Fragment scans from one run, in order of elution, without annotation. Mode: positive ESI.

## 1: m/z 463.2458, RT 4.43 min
105.0694 <40>
163.0789 <49>
175.0774 <43>
183.1019 <49>
195.0796 <44>
217.8081 <38>
227.1319 <43>
239.1284 <54>
245.1489 <50>
261.1416 <43>
263.1653 <41>
275.1778 <43>
280.1591 <69>
301.1723 <40>
301.2146 <36>
305.2383 <43>
313.6971 <52>
315.1582 <67>
319.2238 <47>
321.1256 <42>
377.3122 <47>
395.1590 <40>
403.2392 <45>
445.8753 <43>
449.8894 <40>
454.6765 <69>
461.2456 <50>
461.2755 <100>

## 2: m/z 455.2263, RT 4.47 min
123.0441 <5>
157.0709 <4>
193.0362 <4>
213.0204 <5>
231.0783 <5>
239.1272 <19>
240.1328 <5>
242.2501 <5>
246.1471 <5>
267.1516 <5>
291.1583 <4>
299.1662 <4>
299.2041 <5>
344.1577 <6>
371.1480 <4>
378.9182 <5>
383.1684 <4>
390.0205 <4>
396.2278 <4>
429.1943 <5>
431.2212 <4>
435.4513 <4>
439.2097 <5>
446.1820 <5>
451.7275 <5>
453.2629 <4>
453.2988 <6>
455.2260 <100>

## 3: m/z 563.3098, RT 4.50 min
125.0792 <48>
150.0839 <58>
184.9082 <47>
189.1187 <48>
199.1481 <46>
207.7837 <67>
234.1473 <47>
263.1202 <55>
275.1448 <54>
282.1348 <75>
295.1442 <46>
316.2085 <46>
325.1147 <46>
334.0173 <46>
415.2292 <59>
422.2300 <56>
427.8473 <47>
440.1740 <48>
447.2634 <49>
471.1625 <52>
492.9312 <54>
532.8271 <65>
545.3082 <52>
545.5313 <56>
552.6388 <47>
561.2361 <48>
561.2930 <88>
561.3369 <100>

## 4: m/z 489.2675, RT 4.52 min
163.1120 <44>
171.1027 <39>
212.0834 <45>
227.1279 <37>
251.3013 <36>
283.1454 <38>
299.1562 <47>
301.1492 <43>
311.1784 <35>
323.2371 <47>
332.0524 <43>
351.1942 <38>
388.1129 <52>
410.1833 <52>
418.1952 <41>
433.8791 <60>
445.1489 <42>
445.2245 <44>
445.2958 <38>
453.2309 <43>
453.2648 <38>
466.2892 <44>
471.2632 <100>
471.3009 <56>
473.2732 <45>
486.5449 <44>
487.2525 <46>
487.2959 <44>

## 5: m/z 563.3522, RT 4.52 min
123.0089 <42>
137.0592 <31>
146.1070 <36>
151.1122 <39>
156.8890 <37>
246.9880 <43>
266.1216 <34>
276.1396 <45>
291.1993 <32>
293.1248 <37>
297.1492 <35>
317.1011 <34>
318.1546 <34>
379.2169 <32>
403.1996 <36>
406.2987 <39>
427.2796 <32>
447.2830 <37>
477.2477 <35>
480.0605 <34>
486.2596 <38>
487.2432 <32>
493.7448 <35>
537.1961 <36>
550.2740 <37>
558.6958 <33>
561.3047 <54>
563.3551 <100>

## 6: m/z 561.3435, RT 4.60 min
123.0441 <65>
132.0358 <65>
158.0753 <65>
167.0731 <92>
179.0792 <65>
189.0967 <88>
211.1281 <82>
220.9447 <75>
221.1104 <63>
231.9929 <72>
250.1791 <90>
319.1705 <73>
331.9180 <63>
335.1457 <70>
347.1365 <75>
356.2510 <90>
359.2249 <70>
371.1480 <62>
376.1725 <63>
377.7414 <65>
401.2673 <77>
421.2571 <72>
475.6530 <75>
501.2645 <60>
525.3283 <63>
535.9509 <100>
559.3248 <65>
561.3454 <98>

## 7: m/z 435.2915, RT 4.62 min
105.0714 <80>
154.0969 <71>
168.8270 <73>
176.1113 <84>
177.0899 <57>
182.9566 <60>
212.0978 <60>
223.0918 <63>
223.1185 <56>
225.0999 <54>
250.2327 <61>
255.2318 <54>
279.0775 <54>
293.2098 <66>
309.1663 <76>
358.1544 <56>
365.1983 <61>
375.1966 <57>
377.1885 <56>
378.4458 <59>
389.2153 <56>
397.1159 <66>
400.1916 <63>
401.1837 <60>
418.2682 <69>
433.2304 <73>
433.2558 <71>
433.2670 <100>

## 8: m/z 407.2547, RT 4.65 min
111.0438 <13>
121.0438 <19>
139.0493 <16>
143.0866 <12>
145.8496 <13>
159.1180 <15>
165.0521 <14>
175.0748 <12>
209.1184 <13>
226.2480 <22>
250.1194 <20>
257.8235 <13>
260.1520 <13>
287.1142 <20>
292.1985 <12>
293.1655 <17>
308.1942 <14>
321.1756 <17>
341.1957 <14>
359.1118 <12>
361.2232 <12>
365.9746 <14>
371.2363 <12>
399.2128 <15>
404.9597 <18>
405.2262 <28>
405.2696 <17>
407.2510 <100>

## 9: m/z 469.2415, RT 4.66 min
111.0501 <32>
139.1501 <17>
159.0753 <26>
185.1239 <29>
207.8210 <22>
226.0923 <26>
227.1290 <22>
246.1503 <14>
246.2409 <15>
263.1234 <15>
311.1712 <27>
339.1144 <22>
367.8694 <26>
384.3148 <19>
394.1824 <20>
394.2812 <17>
407.2097 <16>
409.2203 <15>
411.2560 <20>
421.2531 <17>
440.0278 <30>
449.2523 <24>
450.1892 <22>
466.2592 <17>
467.2354 <27>
467.2741 <46>
467.3113 <21>
469.2421 <100>

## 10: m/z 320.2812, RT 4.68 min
118.0600 <38>
147.1144 <36>
158.9952 <15>
224.0204 <40>
236.2383 <48>
245.2396 <28>
264.1610 <31>
265.1940 <37>
266.2549 <14>
275.1748 <57>
284.2612 <100>
286.2249 <52>
297.3621 <26>
299.1253 <22>
301.6711 <30>
302.2680 <86>
304.1443 <81>
318.2045 <47>
318.3075 <32>
320.2780 <84>

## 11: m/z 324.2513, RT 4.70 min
101.0728 <15>
109.0687 <17>
130.0559 <19>
152.9355 <19>
161.0899 <13>
166.0919 <17>
196.9773 <17>
228.1049 <22>
239.0701 <15>
247.1131 <16>
263.1267 <15>
264.1799 <17>
271.6959 <4>
273.9083 <9>
285.1045 <15>
285.2894 <18>
289.1819 <20>
293.1793 <18>
299.8829 <18>
303.1487 <15>
305.1689 <14>
307.1932 <19>
309.2188 <14>
319.8573 <11>
322.3073 <19>
324.2486 <100>

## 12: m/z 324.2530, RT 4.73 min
121.1003 <21>
130.0552 <51>
133.0854 <36>
146.1214 <31>
162.0867 <46>
181.1574 <59>
198.1831 <41>
202.0318 <36>
233.1282 <44>
246.1754 <28>
256.1963 <44>
265.2197 <39>
267.1550 <33>
283.1587 <23>
285.2827 <55>
289.1853 <51>
291.1959 <27>
319.1387 <49>
321.1650 <52>
321.1971 <30>
322.2083 <48>
322.2395 <45>
324.2523 <100>

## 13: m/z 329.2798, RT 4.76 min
105.9894 <10>
129.0636 <71>
130.0491 <88>
147.0780 <63>
149.1490 <38>
165.0981 <56>
165.9790 <33>
169.1142 <77>
195.0991 <46>
204.9845 <69>
211.1394 <60>
220.1082 <52>
222.8243 <12>
235.0918 <65>
240.0650 <75>
240.2285 <62>
249.0943 <85>
261.2156 <58>
266.2481 <52>
270.2216 <37>
295.2274 <75>
308.2011 <75>
309.2572 <73>
327.2354 <100>

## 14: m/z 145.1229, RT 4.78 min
88.9405 <20>
103.9603 <12>
105.9586 <23>
108.0958 <6>
109.1018 <27>
121.9668 <17>
123.9624 <100>
131.9602 <48>

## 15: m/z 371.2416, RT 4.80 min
113.0599 <24>
133.0278 <36>
133.0783 <18>
161.0644 <34>
170.1146 <24>
171.1103 <26>
175.9870 <3>
187.9816 <32>
206.0743 <23>
219.1347 <29>
221.1161 <24>
225.1116 <22>
270.2475 <17>
303.8835 <4>
305.6903 <30>
312.1548 <11>
329.2364 <30>
332.0955 <18>
343.3531 <26>
349.1862 <26>
355.2109 <21>
355.2372 <37>
364.1034 <30>
368.2080 <23>
369.1375 <24>
369.2038 <26>
369.2382 <32>
371.2418 <100>

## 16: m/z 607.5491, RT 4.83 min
125.0614 <15>
134.0998 <14>
183.1290 <18>
225.0790 <15>
240.2440 <14>
243.2394 <16>
247.1193 <14>
262.2203 <15>
273.3223 <16>
302.2831 <16>
313.2251 <15>
315.1901 <18>
323.2666 <100>
324.3114 <14>
330.1330 <19>
335.1823 <15>
352.1944 <16>
405.2763 <15>
449.2440 <14>
480.2741 <17>
547.3710 <16>
551.3530 <18>
562.2296 <19>
575.3777 <14>
587.2783 <16>
588.3207 <14>
591.3004 <17>
605.4507 <14>

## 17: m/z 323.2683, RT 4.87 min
92.0473 <18>
122.0593 <20>
133.1083 <24>
137.0988 <20>
140.0791 <20>
141.0679 <18>
144.0956 <20>
153.0955 <22>
167.0886 <17>
189.1762 <17>
234.1382 <24>
249.2012 <16>
255.0921 <18>
258.1529 <24>
262.0238 <16>
262.2166 <100>
263.2200 <30>
264.2305 <17>
271.1550 <16>
279.0876 <18>
280.0194 <20>
285.3029 <23>
299.1217 <18>
300.9040 <18>
305.2455 <19>
321.2013 <22>
321.2328 <19>
323.2667 <71>

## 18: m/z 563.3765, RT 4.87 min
97.0674 <14>
194.1191 <11>
219.0967 <12>
234.0164 <13>
259.1548 <17>
267.1160 <11>
293.1725 <12>
310.1190 <13>
325.1256 <11>
346.1066 <13>
362.9276 <12>
383.2000 <12>
387.2352 <11>
409.2245 <13>
413.1959 <12>
425.2373 <13>
431.2010 <14>
457.2693 <13>
495.3072 <11>
507.4823 <12>
511.4940 <14>
528.3209 <12>
530.1661 <13>
530.3173 <12>
561.2751 <13>
561.3246 <18>
561.5456 <14>
563.3762 <100>

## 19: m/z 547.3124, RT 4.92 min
111.0816 <79>
125.0970 <65>
183.1828 <73>
213.1106 <75>
227.1260 <56>
246.8972 <66>
265.0932 <65>
295.2240 <77>
326.1095 <70>
330.1510 <62>
335.1968 <56>
356.2135 <61>
357.7779 <80>
387.2428 <69>
389.6906 <61>
405.2521 <76>
409.1116 <62>
419.3109 <59>
472.2863 <68>
500.4940 <69>
503.3031 <62>
509.3175 <59>
527.0039 <75>
536.3474 <70>
541.3046 <66>
545.3456 <100>
545.7498 <62>
547.3206 <82>

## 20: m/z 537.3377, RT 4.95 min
117.0907 <39>
128.9550 <42>
149.0930 <37>
153.0953 <54>
233.1616 <37>
249.1789 <36>
267.1677 <40>
272.1584 <39>
280.2555 <44>
290.1809 <50>
291.1412 <48>
316.2814 <46>
317.1787 <54>
341.1550 <38>
341.2322 <37>
349.2271 <35>
415.1310 <40>
417.7877 <45>
450.2860 <43>
458.3759 <41>
460.1930 <38>
506.1464 <42>
518.3309 <37>
534.3134 <61>
535.2758 <36>
535.3145 <100>
535.7801 <39>
537.3350 <99>

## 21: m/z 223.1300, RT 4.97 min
103.0493 <17>
145.9458 <15>
146.0781 <15>
148.1735 <9>
149.0225 <21>
150.0253 <13>
159.1180 <15>
161.1025 <18>
182.9620 <13>
201.1134 <17>
221.1933 <8>
223.1310 <100>

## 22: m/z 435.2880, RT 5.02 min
120.0839 <24>
163.0713 <13>
215.1785 <15>
217.0862 <21>
225.0760 <16>
235.0831 <20>
277.2253 <15>
283.1720 <16>
307.1364 <21>
307.1852 <24>
321.2540 <13>
362.1960 <14>
370.0638 <17>
373.2254 <18>
375.2622 <15>
390.2683 <16>
392.0988 <12>
414.2523 <14>
416.0812 <15>
418.2072 <12>
420.1958 <14>
432.2346 <16>
432.6816 <19>
433.1428 <23>
433.2127 <42>
433.2592 <100>
433.2999 <17>
433.3981 <17>

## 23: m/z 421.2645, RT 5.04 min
128.0212 <28>
131.0087 <23>
134.0400 <29>
160.1239 <28>
173.1158 <19>
180.8950 <18>
235.0863 <29>
235.1291 <18>
251.0900 <29>
271.1288 <31>
285.3438 <21>
287.1549 <24>
304.1512 <8>
327.1060 <46>
333.2032 <24>
340.1857 <27>
347.3000 <15>
358.6897 <24>
358.7161 <13>
376.1072 <15>
379.1741 <23>
395.4521 <39>
401.2557 <29>
418.2604 <26>
419.1930 <17>
419.2598 <29>
419.3397 <29>
421.2587 <100>

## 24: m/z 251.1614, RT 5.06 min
74.8731 <45>
96.0836 <38>
135.1158 <45>
174.9379 <62>
181.1627 <11>
193.0888 <39>
209.9842 <24>
218.1020 <43>
221.0453 <50>
224.2288 <48>
225.9397 <18>
236.2717 <40>
249.1006 <28>
249.1477 <37>
249.1823 <39>
249.2262 <42>
251.1610 <100>

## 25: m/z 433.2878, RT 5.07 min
117.9928 <8>
159.1105 <58>
173.0817 <68>
216.9748 <10>
252.0621 <61>
255.0920 <8>
263.0928 <8>
270.2150 <39>
285.0473 <49>
297.1191 <53>
298.1574 <86>
319.1386 <61>
344.1837 <100>
363.9633 <46>
364.1949 <98>
373.1870 <63>
376.8794 <47>
377.1847 <58>
415.3102 <71>
416.3167 <75>
417.2309 <78>
430.2631 <53>
431.1842 <44>
431.2455 <80>

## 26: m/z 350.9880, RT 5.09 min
98.0561 <24>
121.0366 <26>
125.0345 <27>
127.1039 <25>
145.0142 <28>
170.7902 <24>
185.1299 <30>
193.1218 <33>
239.0574 <30>
239.1313 <31>
272.9832 <69>
273.9804 <28>
274.9815 <52>
285.1714 <18>
289.2696 <23>
302.1789 <22>
306.1567 <28>
313.2528 <21>
314.2082 <20>
331.1966 <24>
333.0464 <22>
341.1696 <35>
348.9941 <42>
349.1835 <25>
349.1916 <32>
349.2061 <25>
349.2605 <24>
350.9864 <100>

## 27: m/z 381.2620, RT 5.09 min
110.0751 <19>
147.0706 <22>
153.1569 <22>
197.8216 <16>
223.1302 <19>
229.0736 <14>
235.2019 <18>
239.2113 <20>
249.1726 <17>
266.1504 <22>
277.0958 <18>
277.1488 <17>
292.2323 <20>
318.2748 <17>
323.2295 <19>
331.1640 <25>
333.3080 <14>
335.9366 <21>
337.1159 <15>
343.1909 <22>
345.1958 <19>
349.0565 <19>
363.2608 <14>
371.0787 <27>
373.6635 <17>
378.3022 <23>
379.2461 <100>
381.2584 <100>

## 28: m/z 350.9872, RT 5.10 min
121.0346 <54>
122.0725 <39>
123.0486 <79>
139.0188 <67>
151.0412 <47>
167.0963 <35>
189.1593 <35>
225.9728 <32>
239.0978 <42>
250.1667 <39>
251.1151 <51>
253.1979 <41>
272.9822 <48>
284.0168 <52>
291.1517 <39>
313.0103 <71>
323.0940 <33>
334.2066 <58>
335.2188 <62>
336.2582 <41>
348.2320 <39>
348.3132 <42>
348.7442 <45>
348.9854 <42>
349.2019 <67>
349.2342 <27>
349.2722 <47>
350.9822 <100>

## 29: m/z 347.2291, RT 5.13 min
131.0226 <18>
185.1223 <13>
234.9341 <9>
239.0674 <13>
253.1317 <10>
264.9641 <12>
272.9773 <10>
279.7600 <11>
286.2194 <10>
287.2047 <27>
288.2456 <13>
294.8827 <8>
305.1520 <13>
305.1833 <8>
307.1963 <12>
308.1297 <21>
309.1369 <16>
309.8602 <5>
311.1964 <7>
314.7067 <11>
315.1836 <9>
327.1208 <13>
327.2541 <15>
344.2952 <12>
345.1636 <14>
345.2038 <11>
345.2790 <26>
347.2288 <100>

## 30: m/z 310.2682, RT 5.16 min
119.0807 <52>
133.9846 <82>
165.0189 <47>
213.1427 <38>
215.1756 <44>
239.7353 <53>
245.1959 <66>
249.2264 <52>
251.2003 <36>
273.1874 <55>
288.2520 <18>
291.1993 <63>
308.1283 <30>
308.1964 <63>
308.6662 <32>
310.2658 <100>

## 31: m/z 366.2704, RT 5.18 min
106.9917 <36>
110.0686 <39>
123.0750 <48>
134.1043 <26>
156.0723 <31>
172.2182 <33>
203.0145 <45>
228.1529 <45>
230.1172 <47>
230.2440 <44>
241.1578 <23>
252.2295 <31>
262.1783 <29>
272.8287 <5>
280.1890 <41>
285.1749 <31>
290.1675 <27>
297.1146 <22>
300.1861 <43>
315.2429 <60>
327.1201 <22>
331.2065 <36>
343.1653 <39>
348.2553 <70>
348.2981 <18>
349.2459 <24>
364.2165 <36>
366.2754 <100>

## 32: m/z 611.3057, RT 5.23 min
84.1109 <22>
149.0955 <32>
164.0742 <26>
193.1192 <26>
231.0632 <26>
233.0673 <22>
252.0684 <28>
261.1288 <24>
283.0782 <34>
288.1910 <30>
292.1071 <24>
297.1068 <25>
303.0689 <22>
305.2070 <39>
309.1662 <28>
327.1562 <29>
367.1559 <22>
497.5507 <25>
521.2762 <23>
574.3134 <34>
586.2657 <28>
589.0688 <25>
596.3321 <21>
599.2957 <41>
608.3205 <39>
609.3466 <25>
609.5859 <28>
611.3032 <100>

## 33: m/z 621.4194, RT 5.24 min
117.0844 <4>
159.1080 <3>
163.1145 <4>
227.1320 <3>
229.0979 <3>
229.1190 <3>
245.0929 <3>
269.1169 <3>
294.2844 <3>
331.1970 <3>
335.2697 <3>
390.1465 <3>
435.2730 <3>
461.2016 <3>
490.1557 <3>
531.2617 <3>
535.9097 <4>
546.1637 <3>
567.2239 <3>
577.0354 <3>
577.6428 <3>
581.2072 <3>
583.4645 <3>
585.3467 <3>
601.7442 <3>
607.3375 <4>
619.3875 <4>
621.4177 <100>

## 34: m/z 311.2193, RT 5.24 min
163.0739 <38>
165.1646 <46>
181.1252 <45>
181.1520 <40>
189.1323 <66>
243.0749 <36>
251.2097 <48>
267.0997 <25>
275.1944 <38>
277.2054 <21>
278.2237 <44>
293.2093 <75>
294.2738 <58>
295.1693 <55>
295.2309 <14>
296.2714 <25>
309.1299 <67>
309.1650 <60>
309.1773 <38>
309.2030 <100>

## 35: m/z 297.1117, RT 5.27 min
95.0835 <8>
132.0816 <6>
142.9378 <14>
151.0021 <6>
155.1414 <7>
191.1743 <6>
202.1761 <6>
204.8336 <6>
212.1385 <8>
213.8522 <8>
233.0614 <7>
235.2023 <8>
237.2181 <6>
245.9288 <6>
250.2491 <6>
255.7282 <6>
257.2494 <8>
258.2526 <7>
262.2397 <6>
263.2256 <8>
277.2354 <6>
279.2007 <7>
280.2640 <100>
281.2635 <12>
282.2686 <6>
295.0977 <6>
295.1660 <7>
297.1101 <56>

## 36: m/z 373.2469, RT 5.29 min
109.0645 <38>
113.0749 <42>
135.1390 <43>
136.9171 <38>
154.9282 <41>
159.0779 <42>
160.0735 <41>
190.9762 <31>
197.1366 <32>
254.2484 <31>
259.1483 <39>
261.1868 <55>
293.1929 <37>
304.8874 <29>
309.1078 <37>
310.2172 <29>
313.1617 <32>
313.2107 <100>
313.7043 <32>
314.2112 <33>
335.2217 <36>
351.3583 <39>
354.2817 <37>
356.2763 <48>
358.2299 <32>
371.1905 <32>
371.2236 <39>
371.2518 <51>

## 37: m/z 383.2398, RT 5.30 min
100.9128 <20>
102.1324 <18>
119.0869 <20>
179.1032 <15>
187.0905 <25>
240.2008 <16>
271.1614 <17>
278.8116 <20>
284.7887 <16>
313.2145 <19>
315.1053 <13>
316.9522 <20>
327.1599 <17>
331.3926 <15>
337.2187 <22>
347.1923 <20>
356.7585 <11>
365.2821 <23>
367.2509 <24>
374.1989 <22>
378.2601 <17>
380.2562 <20>
380.2989 <17>
381.1826 <16>
381.2187 <16>
381.2302 <19>
381.2633 <100>
383.2412 <59>

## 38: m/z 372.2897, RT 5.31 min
135.0094 <24>
158.1204 <18>
159.0754 <19>
187.1375 <23>
208.1454 <16>
215.1698 <25>
253.2105 <19>
254.2027 <16>
258.1080 <24>
267.2819 <28>
289.1650 <16>
301.1698 <26>
304.3663 <18>
310.1295 <18>
311.1222 <20>
313.2119 <100>
314.2322 <22>
316.2971 <16>
325.2834 <19>
328.1939 <21>
330.9471 <20>
354.2704 <16>
355.2567 <46>
356.2723 <19>
357.2172 <27>
361.2346 <19>
369.2718 <25>
370.3022 <23>

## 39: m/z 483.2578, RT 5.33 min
105.0714 <14>
123.1170 <14>
131.0884 <13>
149.0372 <17>
149.1028 <17>
179.1404 <16>
208.8379 <14>
210.1197 <15>
281.1226 <18>
290.0861 <13>
319.1420 <12>
331.1678 <14>
333.1302 <13>
334.2063 <12>
348.1495 <12>
355.0911 <14>
377.1459 <12>
378.1012 <12>
390.7638 <14>
400.9364 <12>
427.7483 <17>
429.2109 <14>
439.2723 <17>
467.2262 <13>
473.2642 <13>
480.2826 <11>
481.3000 <11>
483.2532 <100>

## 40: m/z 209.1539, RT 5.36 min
75.9333 <10>
106.0713 <71>
109.1246 <65>
133.0989 <75>
135.0346 <92>
137.1359 <90>
151.0336 <55>
161.1401 <78>
163.1422 <71>
168.9897 <35>
177.1229 <73>
186.1712 <100>

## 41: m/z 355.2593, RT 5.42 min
111.0795 <37>
119.0827 <43>
129.0665 <77>
130.0476 <81>
131.0565 <35>
133.0990 <34>
140.1615 <41>
147.0809 <100>
153.0117 <37>
183.1073 <35>
191.1764 <33>
209.1946 <54>
210.1976 <33>
226.2176 <66>
261.9656 <43>
278.1439 <39>
281.1593 <35>
307.1118 <42>
311.1208 <45>
312.1335 <82>
313.0100 <42>
313.1293 <68>
331.1461 <37>
332.2879 <50>
335.2331 <38>
339.2137 <35>
340.2624 <36>
344.1577 <39>

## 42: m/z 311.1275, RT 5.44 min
83.0574 <3>
135.0765 <2>
139.1501 <3>
142.9383 <10>
144.9305 <3>
147.1336 <3>
151.0754 <3>
184.1889 <2>
188.1455 <2>
195.1380 <2>
223.1007 <2>
233.1494 <3>
237.1753 <4>
258.9849 <3>
268.2632 <14>
277.2214 <2>
283.3228 <2>
291.6885 <3>
293.2508 <3>
306.8540 <3>
309.1348 <2>
309.2048 <2>
311.1267 <100>

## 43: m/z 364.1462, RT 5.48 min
123.0420 <21>
128.1090 <24>
134.1021 <14>
136.9194 <21>
147.0781 <25>
201.8592 <14>
214.1608 <13>
221.2318 <19>
239.1162 <14>
239.2024 <21>
249.1415 <19>
270.1333 <19>
283.2090 <16>
288.1979 <15>
304.2379 <4>
305.1133 <20>
323.1263 <16>
339.8186 <17>
341.1261 <100>
342.1229 <14>
343.2392 <20>
344.0103 <7>
344.2023 <17>
359.1496 <16>
361.6584 <12>
362.2340 <11>
362.2719 <17>

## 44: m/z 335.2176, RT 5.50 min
96.1187 <9>
100.9488 <65>
182.2224 <65>
191.0587 <49>
215.1434 <54>
222.1979 <71>
239.1962 <52>
263.1654 <49>
271.1646 <25>
271.2466 <45>
273.1807 <39>
301.1870 <54>
308.9178 <51>
317.2321 <42>
323.2834 <41>
333.1627 <59>
333.1736 <55>
333.1914 <55>
333.2046 <100>
333.2538 <55>

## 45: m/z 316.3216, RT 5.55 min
88.8881 <34>
145.9554 <25>
149.0566 <100>
150.0643 <30>
150.0960 <12>
155.1090 <18>
157.0983 <35>
179.9431 <7>
191.1109 <24>
239.1896 <33>
251.1181 <35>
257.0825 <22>
276.2981 <19>
281.2561 <28>
297.2313 <32>
297.6878 <29>
300.7588 <12>
301.2225 <93>
301.8816 <12>
306.1813 <14>
313.2178 <26>
313.3235 <27>
314.1310 <45>
314.3177 <34>
314.3460 <25>
316.3181 <84>

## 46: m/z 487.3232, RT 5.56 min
109.0665 <9>
209.1629 <17>
233.1158 <9>
246.2688 <11>
253.9360 <15>
254.1200 <13>
273.1542 <12>
287.7180 <11>
316.6968 <11>
329.1967 <12>
332.2225 <16>
347.1549 <16>
350.2359 <13>
351.4026 <11>
355.2485 <13>
391.2241 <13>
402.2285 <14>
430.3165 <14>
436.3072 <13>
442.2598 <15>
445.2734 <38>
448.0378 <9>
466.2973 <13>
472.3249 <15>
485.2342 <15>
485.2844 <28>
485.3012 <13>
487.3168 <100>

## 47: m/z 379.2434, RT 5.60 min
104.0153 <20>
117.0715 <17>
196.1012 <15>
201.1529 <17>
211.1452 <18>
234.0955 <28>
244.0657 <28>
261.0516 <17>
267.7115 <17>
281.7771 <16>
306.1222 <28>
309.6669 <14>
311.1263 <58>
311.1923 <13>
312.1347 <27>
333.2029 <20>
337.1033 <20>
338.7663 <21>
341.1369 <23>
343.2576 <14>
346.2842 <18>
350.8770 <20>
363.2535 <15>
364.9815 <16>
376.8600 <16>
377.1383 <27>
377.2240 <32>
379.2415 <100>

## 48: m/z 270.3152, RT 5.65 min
81.0042 <6>
107.0845 <7>
111.0753 <5>
113.0917 <5>
121.1024 <6>
139.1102 <6>
141.0914 <6>
141.1273 <6>
158.1854 <11>
169.1608 <11>
183.1073 <5>
184.0916 <5>
206.7550 <6>
211.0931 <7>
214.1053 <7>
215.1790 <7>
225.9277 <6>
227.1019 <6>
228.1319 <6>
229.2184 <6>
251.1936 <7>
251.2346 <6>
253.2262 <6>
254.2225 <8>
255.2222 <6>
266.2253 <6>
266.3162 <6>
270.3162 <100>

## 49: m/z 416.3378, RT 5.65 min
119.0847 <25>
135.0764 <12>
182.1632 <16>
197.1504 <12>
213.0786 <12>
221.1310 <11>
241.1207 <9>
269.1788 <12>
301.2180 <16>
307.2479 <12>
312.2886 <12>
319.1380 <14>
326.3754 <12>
326.6883 <10>
356.2660 <14>
357.1531 <10>
359.2210 <12>
360.3195 <10>
379.1391 <16>
380.1978 <10>
384.7167 <16>
386.1937 <9>
391.1455 <10>
399.2763 <9>
413.2705 <14>
414.2301 <12>
414.2967 <18>
416.3428 <100>

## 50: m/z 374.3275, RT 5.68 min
115.0858 <15>
116.0700 <22>
117.9582 <10>
120.1035 <26>
161.0569 <18>
165.8559 <16>
209.0910 <18>
219.8543 <13>
255.1745 <17>
255.2331 <19>
256.2394 <25>
262.1041 <26>
268.2522 <15>
269.2604 <16>
293.2540 <11>
307.2200 <17>
310.0627 <19>
312.2956 <16>
334.1481 <18>
337.2988 <15>
339.2719 <14>
339.4076 <25>
347.8785 <19>
356.1900 <24>
371.2860 <16>
372.2339 <11>
372.3136 <18>
374.3268 <100>

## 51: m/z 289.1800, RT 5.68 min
108.9730 <11>
173.0947 <20>
191.1439 <18>
248.1433 <13>
254.1613 <14>
257.2101 <8>
266.0045 <12>
287.0804 <14>
287.1512 <8>
287.1852 <12>
287.2114 <13>
287.3435 <6>
289.1783 <100>

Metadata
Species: Homo sapiens
Acquired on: maXis
Preparation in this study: Skin swabs extracted in 50% ethanol, analysed by LC-MS/MS on a Bruker maXis qTOF.
Study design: Skin swab samples were collected from 17 facial spots of one volunteer every day for 10 days to map the skin surface chemistry over time. Beauty products used by the subject were also analysed to relate skin molecules to product exposure.
Time: day 5
Material: facial skin swab
Data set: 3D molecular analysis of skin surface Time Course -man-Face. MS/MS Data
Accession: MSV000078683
